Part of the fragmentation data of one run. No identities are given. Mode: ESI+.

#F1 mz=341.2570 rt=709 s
Tall, over 33% | 83.0902 / 109.1005 / 159.0166 / 162.9687 / 175.1003 / 219.1089 / 243.1182 / 256.2106 / 291.3044 / 301.0733 / 324.3777
Medium, 8 to 33% | 69.0743 / 86.1068 / 108.0922 / 110.1063 / 148.1187 / 151.1553 / 154.9979 / 156.9816 / 174.0885 / 188.1022 / 215.1502 / 216.1451 / 219.1752 / 226.0861 / 232.1722 / 257.1812 / 341.2520

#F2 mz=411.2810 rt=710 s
Tall, over 33% | 95.0487 / 107.0492 / 155.0674 / 157.1068 / 163.1119 / 189.0883 / 192.0319 / 195.0623 / 207.0701 / 227.1902 / 244.1748 / 270.1801 / 311.2916 / 322.6954 / 365.2877 / 370.0001 / 370.2262 / 370.2768 / 370.3486 / 371.1107 / 371.1738 / 371.1919 / 371.2336 / 371.2532 / 383.2328 / 393.2324 / 393.3887 / 411.2764

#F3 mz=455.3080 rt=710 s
Tall, over 33% | 125.0565 / 129.1081 / 171.0021 / 198.1878 / 223.1461 / 263.0831 / 263.2518 / 271.1714 / 285.2872 / 315.1691 / 325.2944 / 351.3855 / 368.2849 / 374.2596 / 414.2712 / 415.2217 / 415.2643 / 415.2859 / 417.2108 / 420.3158
Medium, 8 to 33% | 79.0505 / 176.1526 / 255.9362 / 285.1788 / 304.2776 / 329.1687 / 397.2034 / 411.3249

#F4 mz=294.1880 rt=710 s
Tall, over 33% | 108.0562 / 162.0934 / 208.1234 / 209.1220 / 222.1344 / 223.1388 / 236.1438 / 266.1952 / 279.1048
Medium, 8 to 33% | 105.0677 / 109.1068 / 110.0718 / 125.0192 / 139.1169 / 145.0921 / 155.0351 / 156.0785 / 156.0895 / 179.0583 / 196.1218 / 224.0685 / 224.1468 / 232.1329 / 238.1508 / 238.1710 / 251.1822 / 265.1489 / 288.8135

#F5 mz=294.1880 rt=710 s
Tall, over 33% | 135.0790 / 158.1068 / 196.1146 / 208.1066 / 224.1414 / 236.1475 / 294.1913
Medium, 8 to 33% | 105.0705 / 120.0831 / 126.0932 / 137.1328 / 137.9908 / 165.0430 / 182.0958 / 197.1199 / 208.1149 / 209.1197 / 214.1360 / 222.1265 / 223.1284 / 223.1384 / 225.1750 / 237.1572 / 251.1584 / 252.1795 / 263.0921 / 264.1491 / 265.1793

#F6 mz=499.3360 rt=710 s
Tall, over 33% | 140.0683 / 150.0651 / 155.0198 / 173.0987 / 186.0133 / 209.0828 / 217.0538 / 221.1612 / 226.0708 / 244.0837 / 249.1038 / 259.1609 / 265.1591 / 277.1815 / 284.0882 / 322.0370 / 339.0504 / 348.2664 / 367.1772 / 381.8423 / 397.2007 / 412.0554 / 417.2465 / 439.3052 / 458.2957 / 458.3222 / 465.3762 / 482.2929

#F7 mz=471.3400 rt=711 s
Tall, over 33% | 114.0088 / 138.0929 / 201.0768 / 203.1838 / 219.9895 / 231.2109 / 261.0073 / 265.2479 / 302.1624 / 330.1758 / 344.0857 / 345.2730 / 371.1780 / 378.2710 / 382.3940 / 408.8548 / 410.3383 / 419.2248 / 424.4143 / 426.4340 / 429.2239 / 430.4080 / 431.2156 / 431.2710 / 431.3256 / 445.0669

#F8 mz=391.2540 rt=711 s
Tall, over 33% | 98.9835 / 137.0599
Medium, 8 to 33% | 98.9910 / 213.1678 / 304.2328 / 351.2589 / 351.2739
Short, up to 8% | 80.9733 / 81.0724 / 133.0593 / 138.0544 / 155.0905 / 163.1458 / 202.8871 / 212.1669 / 235.1105 / 238.1644 / 241.1215 / 247.1646 / 248.2072 / 289.1953 / 336.0865 / 344.2916 / 350.2099 / 350.2359 / 351.2178 / 351.2367 / 374.3557

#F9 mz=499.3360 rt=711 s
Tall, over 33% | 70.0522 / 102.0563 / 124.9776 / 190.1116 / 255.1794 / 261.0991 / 264.2648 / 271.0474 / 313.1464 / 338.2254 / 351.3385 / 365.2886 / 370.2391 / 376.3516 / 377.1617 / 377.2206 / 389.3877 / 397.3108 / 407.0663 / 427.3250 / 439.1320 / 457.8230 / 458.3333 / 459.2353 / 459.2953 / 481.2369 / 481.3642

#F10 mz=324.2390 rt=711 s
Tall, over 33% | 135.0813 / 284.2857 / 284.3048
Medium, 8 to 33% | 88.0745 / 102.0942 / 107.0850 / 114.0419 / 116.1097 / 163.0755 / 172.1109 / 184.1153 / 194.9961 / 196.9892 / 200.0724 / 210.1187 / 213.1518 / 222.0908 / 224.1448 / 225.1463 / 226.0841 / 239.0524 / 264.2036 / 267.0271 / 282.1328 / 283.2577 / 283.2730 / 284.2664 / 307.2204

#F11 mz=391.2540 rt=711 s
Tall, over 33% | 137.0590 / 137.0683 / 351.2761
Medium, 8 to 33% | 97.0647 / 98.9822 / 164.1219 / 351.1553 / 374.2144
Short, up to 8% | 98.9919 / 113.0568 / 123.1054 / 133.1042 / 179.1422 / 203.0108 / 205.0326 / 205.9928 / 207.1802 / 215.0899 / 216.1498 / 247.0863 / 255.1571 / 331.2120 / 346.1949 / 350.2971 / 373.1886

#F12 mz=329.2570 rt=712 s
Tall, over 33% | 62.9813 / 78.9849 / 83.0839 / 91.0287 / 91.0577 / 95.0909 / 97.0680 / 101.0408 / 105.0383 / 107.9728 / 117.0578 / 133.0676 / 133.0758 / 147.0858 / 161.0567 / 161.1363 / 166.1663 / 178.0595 / 195.0448 / 203.1531 / 217.1603 / 242.1775 / 257.2115 / 259.1396 / 275.1815 / 283.2395 / 302.1667 / 314.2478

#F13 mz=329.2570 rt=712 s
Tall, over 33% | 83.0853 / 97.1070 / 147.0837 / 159.1206 / 172.0699 / 175.1236 / 215.1853 / 231.1207 / 246.1269 / 255.9497 / 259.1396 / 271.0946 / 272.0169 / 283.2835 / 286.1638 / 289.1499 / 301.1954
Medium, 8 to 33% | 81.0709 / 95.0830 / 107.0621 / 111.1256 / 115.0620 / 157.1021 / 161.0455 / 175.1114 / 191.0884 / 219.1315 / 289.1766

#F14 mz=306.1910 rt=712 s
Tall, over 33% | 110.0629 / 183.1026 / 194.0996 / 221.1083 / 221.1254 / 223.1363 / 235.1330 / 236.1467 / 250.1632 / 277.0967 / 291.1910
Medium, 8 to 33% | 122.0986 / 142.0709 / 164.1548 / 165.0844 / 165.1328 / 167.0761 / 208.1144 / 222.1262 / 237.1704 / 239.1065 / 249.1530 / 249.1618 / 263.1377 / 263.1702 / 276.1778 / 279.1128 / 292.2008

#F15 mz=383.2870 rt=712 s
Tall, over 33% | 71.0876 / 74.0541 / 81.0713 / 97.1107 / 109.1003 / 132.0986 / 193.0934 / 241.1118 / 255.8700 / 263.1385 / 271.2244 / 284.2818 / 325.9839
Medium, 8 to 33% | 99.1135 / 107.0834 / 117.0659 / 157.1008 / 195.0675 / 211.1315 / 225.0667 / 245.1022 / 251.0256 / 294.2119 / 301.1481 / 324.9828 / 340.1900 / 342.0366 / 367.1192

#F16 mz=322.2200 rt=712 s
Tall, over 33% | 281.0508
Medium, 8 to 33% | 248.9908 / 249.0037 / 265.0179 / 266.0201 / 266.0306 / 282.0486 / 282.0604 / 283.2338 / 322.2202
Short, up to 8% | 97.0639 / 117.0686 / 141.0945 / 147.1274 / 186.0938 / 197.0948 / 207.0345 / 208.0972 / 211.1455 / 240.2303 / 249.9942 / 263.1214 / 263.1666 / 265.1846 / 266.0060 / 278.1942 / 283.0493 / 292.2315

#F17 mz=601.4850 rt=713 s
Tall, over 33% | 201.1083 / 292.1998 / 293.2108 / 373.0606 / 399.3211 / 468.3142 / 475.0237 / 483.3725 / 521.3021 / 542.3115 / 560.3787 / 564.4384 / 567.8546 / 569.6866 / 570.3391 / 582.3953
Medium, 8 to 33% | 123.9496 / 133.0876 / 158.0460 / 250.1957 / 284.1732 / 301.1249 / 321.0933 / 397.4401 / 420.8981 / 430.3001 / 434.1302 / 572.3184

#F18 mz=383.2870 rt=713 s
Tall, over 33% | 96.9235 / 121.0616 / 121.0969 / 125.0210 / 125.0457 / 139.0453 / 146.0921 / 150.0708 / 159.0619 / 169.1036 / 179.1367 / 186.9124 / 193.0917 / 217.1368 / 219.1340 / 223.1458 / 226.0808 / 227.0862 / 246.1064 / 250.1317 / 258.1404 / 271.1451 / 273.2040 / 302.0858 / 325.0037 / 338.1808 / 350.1181 / 372.0757

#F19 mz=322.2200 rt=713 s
Tall, over 33% | 281.0504
Medium, 8 to 33% | 100.1225 / 248.9904 / 265.0176 / 265.0298 / 266.0149 / 282.0465 / 322.2188
Short, up to 8% | 163.1485 / 170.0916 / 185.1210 / 195.1138 / 203.0438 / 208.1235 / 223.2135 / 236.2078 / 237.1906 / 249.9875 / 250.1595 / 251.1763 / 257.1194 / 266.1678 / 267.0311 / 279.2078 / 283.0502 / 294.2129 / 305.1561 / 305.2605

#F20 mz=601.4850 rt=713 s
Tall, over 33% | 89.0537 / 120.9720 / 133.0932 / 140.0678 / 152.0605 / 193.8986 / 203.0642 / 205.0253 / 207.1627 / 220.2101 / 249.1893 / 269.8682 / 280.1240 / 286.0822 / 292.1940 / 307.3005 / 313.2140 / 315.0070 / 380.2347 / 416.2518 / 439.3347 / 445.7799 / 468.2934 / 468.3107 / 469.3069 / 541.1644 / 560.9179 / 586.0242

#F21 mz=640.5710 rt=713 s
Tall, over 33% | 283.2640
Medium, 8 to 33% | 255.2312 / 284.2673 / 311.2950
Short, up to 8% | 256.2431

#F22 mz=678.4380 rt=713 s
Tall, over 33% | 115.0722 / 199.1849 / 259.1167 / 277.1728 / 323.3105 / 335.2307 / 365.3160 / 399.2305 / 442.2288 / 502.2025 / 510.1917 / 516.3925 / 542.1705 / 563.6495 / 566.3071 / 567.3850 / 570.3488 / 577.7140 / 588.6540 / 593.3351 / 609.2894 / 627.4122 / 637.2744 / 662.5338
Medium, 8 to 33% | 140.0731 / 367.1718 / 427.1909 / 524.5329

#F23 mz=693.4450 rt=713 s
Tall, over 33% | 133.0829 / 140.0671 / 241.1586 / 307.2485 / 513.9949 / 515.0609 / 529.4176 / 534.4387 / 551.3198 / 552.4282 / 552.5134 / 565.3462 / 567.2166 / 581.0219 / 611.3314 / 633.3633 / 634.2784 / 642.9174 / 676.8342

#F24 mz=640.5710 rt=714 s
Tall, over 33% | 283.2637
Medium, 8 to 33% | 255.2304 / 311.2996
Short, up to 8% | 85.1075 / 255.2462 / 284.2654 / 284.2805 / 312.3011 / 623.3812

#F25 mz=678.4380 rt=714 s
Tall, over 33% | 357.2988 / 368.3326 / 451.7931 / 493.3759 / 506.2606 / 527.0048 / 537.4581 / 551.3644 / 560.1136 / 573.3343 / 581.3672 / 592.2858 / 596.3605 / 605.0520 / 607.3537 / 627.3676 / 631.3893 / 633.3550 / 633.4417 / 635.7091 / 649.4457 / 654.3691

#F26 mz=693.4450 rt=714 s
Tall, over 33% | 693.4514
Short, up to 8% | 100.1116 / 140.0693 / 208.0701 / 229.1520 / 247.9110 / 251.1456 / 275.2346 / 334.0542 / 374.2443 / 403.0911 / 426.3316 / 433.2724 / 438.3065 / 441.1567 / 448.1992 / 463.2001 / 477.3025 / 485.7403 / 490.2659 / 491.2323 / 511.3726 / 552.5047 / 562.3454 / 591.1552 / 653.3867 / 675.3063 / 676.4493

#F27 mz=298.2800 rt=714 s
Tall, over 33% | 256.2646
Medium, 8 to 33% | 265.0305 / 281.0511
Short, up to 8% | 95.0917 / 102.0922 / 102.0994 / 114.0989 / 116.1059 / 144.1443 / 171.1140 / 184.1099 / 242.1184 / 257.2656 / 257.2773 / 265.0182 / 281.0657 / 283.0554

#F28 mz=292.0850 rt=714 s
Tall, over 33% | 91.0534 / 119.0905 / 193.0961 / 207.1004 / 208.1069 / 221.1261 / 223.1310 / 249.1671 / 250.9560 / 250.9697 / 250.9927 / 262.1310 / 263.0708 / 276.1092 / 277.0871 / 277.1034 / 277.1830
Medium, 8 to 33% | 97.0652 / 168.0556 / 194.0970 / 195.0780 / 206.1225 / 219.1263 / 222.1239 / 234.1287 / 276.0720 / 278.1101 / 278.8587

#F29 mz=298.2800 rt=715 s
Tall, over 33% | 256.2645
Medium, 8 to 33% | 102.0903 / 186.1946 / 257.2613 / 257.2759 / 265.0216 / 281.0519
Short, up to 8% | 74.0591 / 85.1041 / 88.0691 / 109.1017 / 118.0681 / 171.0989 / 184.1112 / 185.1286 / 199.1364 / 214.1266 / 227.0766 / 227.0942 / 243.1775 / 243.2543 / 257.1190 / 270.1266 / 282.1356 / 283.0446 / 283.1404 / 295.0496 / 298.2770

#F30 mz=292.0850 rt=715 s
Tall, over 33% | 277.0916 / 277.1122
Medium, 8 to 33% | 93.0699 / 95.0859 / 97.0696 / 139.1148 / 149.0201 / 162.0500 / 194.1151 / 207.1113 / 208.1165 / 222.1210 / 223.1406 / 235.0659 / 236.1282 / 249.1511 / 250.1697 / 250.9693 / 260.0601 / 263.0923 / 263.1552 / 275.0811 / 275.2802 / 276.0858 / 276.1049 / 276.1879 / 277.1495 / 278.0865

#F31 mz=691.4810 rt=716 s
Tall, over 33% | 267.1872 / 347.2575 / 413.2816 / 468.7381 / 559.9001 / 561.3751 / 651.4467
Medium, 8 to 33% | 101.1172 / 146.1033 / 157.1258 / 185.1118 / 220.2282 / 247.1073 / 343.0667 / 397.0120 / 397.2727 / 455.1438 / 465.0664 / 531.7573 / 548.0076 / 556.2418 / 594.5811 / 608.3082 / 646.5122 / 647.3079 / 650.3199 / 651.9653 / 668.4350

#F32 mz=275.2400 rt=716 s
Tall, over 33% | 107.0864 / 149.1357 / 261.0766
Medium, 8 to 33% | 67.0527 / 81.0699 / 91.0516 / 93.0718 / 95.0851 / 95.0903 / 105.0681 / 107.0941 / 109.1019 / 121.0897 / 121.0964 / 121.1027 / 121.9676 / 122.1107 / 135.1256 / 196.1190 / 206.1000 / 217.0500 / 233.1165 / 245.1422 / 246.1300 / 247.1339 / 247.1463 / 258.2245 / 260.1439

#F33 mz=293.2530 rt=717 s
Tall, over 33% | 69.0679 / 69.0756 / 83.0839 / 93.0762 / 95.0846 / 97.1021 / 107.0859 / 109.1024 / 121.1010 / 123.1211 / 135.1192 / 196.1241 / 208.1285 / 237.1551 / 275.2731
Medium, 8 to 33% | 67.0532 / 122.1110 / 123.1125 / 125.0989 / 136.1268 / 149.1299 / 195.1026 / 196.1120 / 210.1287 / 235.1298 / 236.1368 / 250.1626 / 279.0783

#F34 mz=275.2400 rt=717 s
Tall, over 33% | 79.0639 / 93.0702 / 95.0907 / 109.0994 / 121.0997 / 121.1089 / 135.1206 / 145.0994 / 258.2286
Medium, 8 to 33% | 67.0591 / 81.0670 / 91.0432 / 91.0532 / 93.0773 / 95.0839 / 105.0681 / 107.0817 / 123.1228 / 194.1010 / 217.1007 / 219.0980 / 228.1676 / 234.1235 / 246.1279 / 260.1396 / 260.1607 / 261.0783 / 275.2377

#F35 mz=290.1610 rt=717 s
Tall, over 33% | 260.1485 / 261.1523
Medium, 8 to 33% | 185.0286 / 207.1091 / 209.1432 / 233.1213 / 246.1279 / 247.1367 / 248.1417 / 261.1263 / 262.1385 / 262.1553 / 262.1667 / 275.1660
Short, up to 8% | 107.9659 / 129.0706 / 132.0795 / 168.0819 / 206.0992 / 208.9109 / 220.1101 / 221.0886 / 223.1345 / 231.1464 / 274.1667 / 275.1430 / 277.0885 / 288.1798

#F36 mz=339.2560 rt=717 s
Tall, over 33% | 86.0265 / 90.9756 / 114.9885 / 122.1101 / 123.1198 / 140.9865 / 147.1163 / 148.0855 / 161.1026 / 173.0194 / 176.1052 / 184.1203 / 190.1581 / 205.1142 / 212.1445 / 214.2243 / 226.0843 / 227.0879 / 251.1685 / 266.1114 / 292.2092 / 322.1635 / 322.2534
Medium, 8 to 33% | 85.0071 / 133.0972 / 143.0838 / 162.0902 / 179.1862

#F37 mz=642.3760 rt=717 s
Tall, over 33% | 501.3779
Medium, 8 to 33% | 133.0833 / 502.3708 / 503.3743
Short, up to 8% | 89.0646 / 117.0922 / 131.0740 / 177.1144 / 189.0961 / 221.1155 / 230.1405 / 253.2295 / 264.1498 / 283.2740 / 314.0724 / 342.1365 / 343.3203 / 371.1257 / 416.2676 / 438.0871 / 442.6633 / 445.3044 / 524.0665 / 578.8040 / 596.3954 / 603.8656 / 606.3286 / 626.4926

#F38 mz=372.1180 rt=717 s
Tall, over 33% | 260.0222 / 316.0833
Medium, 8 to 33% | 317.0874
Short, up to 8% | 121.0628 / 121.0937 / 135.0769 / 149.0936 / 166.9863 / 245.1382 / 261.0274 / 267.0125 / 269.1510 / 277.1974 / 313.2158

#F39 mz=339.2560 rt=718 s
Tall, over 33% | 72.0836 / 150.1343 / 230.1545 / 258.1904 / 339.2535
Medium, 8 to 33% | 109.1055 / 123.1145 / 131.0800 / 133.0672 / 135.0463 / 171.1096 / 177.0881 / 179.8731 / 203.1063 / 211.1307 / 214.1170 / 229.0396 / 231.2035 / 235.1313 / 240.9997 / 242.0229 / 255.1476 / 265.2111 / 281.0555 / 298.3228 / 321.2539 / 322.1837 / 322.2648

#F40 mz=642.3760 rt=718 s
Tall, over 33% | 501.3716
Medium, 8 to 33% | 134.0974 / 177.1151 / 189.1073 / 415.2603 / 502.3827
Short, up to 8% | 89.0546 / 89.0591 / 111.1125 / 117.0982 / 133.0861 / 133.0942 / 133.1380 / 135.1016 / 221.1338 / 239.2446 / 256.2300 / 282.1784 / 347.2612 / 461.2299 / 467.0513 / 507.3775 / 516.0947 / 541.1863 / 542.3231 / 589.7678 / 601.3677 / 602.3327

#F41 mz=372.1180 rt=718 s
Tall, over 33% | 260.0203 / 316.0827
Medium, 8 to 33% | 149.0979
Short, up to 8% | 121.0638 / 121.0738 / 166.9845 / 167.9954 / 260.0341 / 261.0201 / 317.0838 / 317.0954

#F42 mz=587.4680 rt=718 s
Tall, over 33% | 250.1545
Medium, 8 to 33% | 140.0728 / 186.0292 / 289.1732 / 305.0936 / 311.2662 / 329.0934 / 344.7646 / 347.1830 / 404.2396 / 418.6516 / 464.1678 / 474.7957 / 491.3566 / 495.3750 / 524.1039 / 548.2805 / 570.4489 / 572.3874 / 583.3649
Short, up to 8% | 184.8914 / 207.1549 / 231.1738 / 397.2350 / 500.3706 / 527.4506 / 549.3443 / 570.4308

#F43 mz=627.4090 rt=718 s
Tall, over 33% | 627.4144
Short, up to 8% | 89.0577 / 147.0764 / 177.1176 / 193.0792 / 193.1247 / 216.1647 / 242.1372 / 257.2303 / 321.1360 / 324.3688 / 369.0527 / 402.9142 / 417.1694 / 427.8232 / 432.1819 / 458.2659 / 461.4553 / 469.8517 / 484.3468 / 544.5010 / 591.3805 / 599.2488 / 618.1650

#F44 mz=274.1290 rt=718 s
Tall, over 33% | 259.1339 / 259.1451
Medium, 8 to 33% | 68.0532 / 154.9767 / 234.1503 / 258.1253 / 260.1429
Short, up to 8% | 106.0846 / 121.0464 / 133.1019 / 143.9482 / 147.0809 / 148.0245 / 149.1356 / 191.9664 / 196.1146 / 217.1087 / 219.1187 / 222.1160 / 233.1332 / 234.0891 / 256.2709 / 257.2620 / 260.0622

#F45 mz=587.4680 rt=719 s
Tall, over 33% | 250.1549 / 250.1687 / 395.2686 / 415.1725 / 547.3128 / 548.3107 / 572.4413
Medium, 8 to 33% | 97.0671 / 121.0648 / 132.0844 / 149.1052 / 199.1456 / 222.1868 / 272.1323 / 304.0574 / 365.2438 / 401.3904 / 416.6897 / 417.3466 / 471.2171 / 472.2536 / 482.1068 / 503.4828 / 526.2341 / 528.4556 / 547.3352 / 552.3591 / 570.4024

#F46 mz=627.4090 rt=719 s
Tall, over 33% | 174.0339 / 207.9898 / 245.1917 / 283.2683 / 299.1210 / 351.1587 / 457.1475 / 514.4688 / 537.4975 / 538.5016 / 584.3422 / 587.1069 / 590.3254

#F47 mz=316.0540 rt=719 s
Tall, over 33% | 166.9851 / 260.0190
Medium, 8 to 33% | 121.0614 / 121.0695 / 121.1048 / 166.9908 / 261.0170 / 261.0337 / 301.1816
Short, up to 8% | 106.9950 / 107.0505 / 107.0855 / 109.0699 / 115.0519 / 135.0811 / 135.0875 / 136.0785 / 149.1369 / 165.9717 / 167.9876 / 189.0788 / 207.9343 / 235.0321 / 247.2072 / 253.1030 / 273.0330 / 273.1114 / 299.2057

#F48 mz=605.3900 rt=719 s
Tall, over 33% | 59.0503 / 91.0518 / 117.0893 / 135.0823 / 203.0567 / 261.1277 / 316.9705 / 359.0013 / 367.1906 / 380.2989 / 421.3792 / 434.3038 / 444.1841 / 449.3673 / 455.0072 / 465.3879 / 491.5967 / 545.8543 / 551.4946 / 565.3521 / 570.4282 / 578.8102 / 598.0175

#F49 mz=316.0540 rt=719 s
Tall, over 33% | 121.0615 / 166.9836 / 166.9901 / 260.0190
Medium, 8 to 33% | 91.0593 / 102.0544 / 109.0655 / 121.0695 / 121.1009 / 125.1359 / 135.0829 / 146.0621 / 165.9875 / 167.9926 / 203.1950 / 206.1174 / 229.2324 / 233.1380 / 243.1609 / 261.0192 / 287.1350 / 299.1648 / 301.1045
Short, up to 8% | 149.0963 / 168.0023 / 188.1127 / 193.1270 / 300.1793

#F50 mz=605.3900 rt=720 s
Tall, over 33% | 131.0410 / 135.0774 / 144.0826 / 161.1023 / 195.0493 / 279.1003 / 292.1289 / 306.6869 / 332.2093 / 335.2009 / 404.9117 / 407.1747 / 430.3508 / 436.8361 / 447.8220 / 462.1580 / 465.4005 / 473.4216 / 482.8893 / 505.2822 / 506.5879 / 507.3988 / 519.7536 / 545.3029 / 550.5604 / 577.3626 / 584.6019 / 588.3633

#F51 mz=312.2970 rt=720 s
Tall, over 33% | 228.2323
Medium, 8 to 33% | 229.2335
Short, up to 8% | 69.0705 / 88.0763 / 116.1054 / 124.1160 / 209.2069 / 215.1300 / 217.1050 / 223.1339 / 226.1602 / 256.2709 / 291.7476

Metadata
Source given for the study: cover crops
Preparation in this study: Root exudates analyzed by UPLC coupled to Xevo G2-XS Q-TOF mass spectrometer in fast DDA mode.
Study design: Root exudates of about 19 cover crop species were profiled by untapped LC-MS/MS in data-dependent acquisition mode. Each species has about three replicates, alongside pooled QC and blank samples. The design supports comparing exudate profiles between species.
Material: root exudate
Dataset: CoverCrop RootExudates LCMS/MS DDA
